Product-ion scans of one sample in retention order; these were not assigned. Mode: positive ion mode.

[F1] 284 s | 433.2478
mass/charge INTENSITY
125.0921 492
229.1395 251
245.1378 999
279.1175 280
376.1629 290
397.1420 261
415.2353 851
417.2394 271
431.2271 266
433.2414 591

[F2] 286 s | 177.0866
mass/charge INTENSITY
81.9783 376
97.1130 285
128.9514 240
134.9872 240
147.0550 293
167.0540 300
177.0905 999

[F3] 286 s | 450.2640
mass/charge INTENSITY
143.1139 587
211.0925 649
227.1269 624
249.1476 574
335.1946 637
397.2158 687
415.2318 999
430.1426 599
448.0334 674
448.2929 662

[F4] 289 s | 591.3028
mass/charge INTENSITY
167.0770 380
261.1640 388
305.1380 363
337.1611 363
365.1348 363
472.2944 396
473.2681 355
504.2590 429
588.2447 355
591.3047 999

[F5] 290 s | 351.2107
mass/charge INTENSITY
91.0576 257
125.9071 167
211.0751 180
235.8402 210
250.1098 159
331.1475 249
332.2821 171
349.1584 163
349.1963 296
351.2159 999

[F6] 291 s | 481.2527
mass/charge INTENSITY
133.1000 628
159.0414 642
247.1754 728
283.1386 585
337.1030 771
445.3328 614
452.1799 599
461.2910 599
463.2824 671
479.2342 999

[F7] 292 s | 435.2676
mass/charge INTENSITY
91.0557 274
151.1157 274
159.1017 247
175.1136 302
335.1931 280
361.2023 274
419.2650 252
420.2926 247
433.2464 445
435.2715 999

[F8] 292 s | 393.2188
mass/charge INTENSITY
138.0683 619
160.2032 717
163.0014 647
167.1079 690
259.1706 577
277.1692 605
333.1642 774
337.1760 731
366.1783 872
391.2113 999

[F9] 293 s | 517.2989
mass/charge INTENSITY
93.0723 779
252.1127 982
279.1544 762
344.3479 745
345.1757 745
420.2113 779
441.1010 948
478.1480 728
498.9374 999
515.2507 728

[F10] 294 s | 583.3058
mass/charge INTENSITY
109.0713 576
173.1121 521
254.1393 597
283.0956 576
370.2422 543
375.2259 554
409.1790 586
423.2522 554
511.1436 554
581.3223 999

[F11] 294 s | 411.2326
mass/charge INTENSITY
111.0506 263
146.1102 292
185.1424 275
216.2357 310
313.3347 269
325.2554 275
353.2309 269
380.1298 292
388.1852 380
411.2340 999

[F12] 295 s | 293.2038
mass/charge INTENSITY
135.0587 675
135.0749 535
195.1313 535
229.9958 605
253.1150 563
274.0300 535
274.7850 661
277.1589 774
291.1586 999
293.2029 521

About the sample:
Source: Homo sapiens
Mass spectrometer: maXis
Study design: Skin swabs from many body sites of two healthy volunteers were analysed by LC-MS/MS to map the molecular composition of the skin surface in 3D. Beauty products used by the subjects and blanks are also included.
Sample: clinical group: healthy; material: skin swab; extract: ethanol-water (1:1); method: electrospray ionization (positive), C18 reverse phase, maXis Impact
Title: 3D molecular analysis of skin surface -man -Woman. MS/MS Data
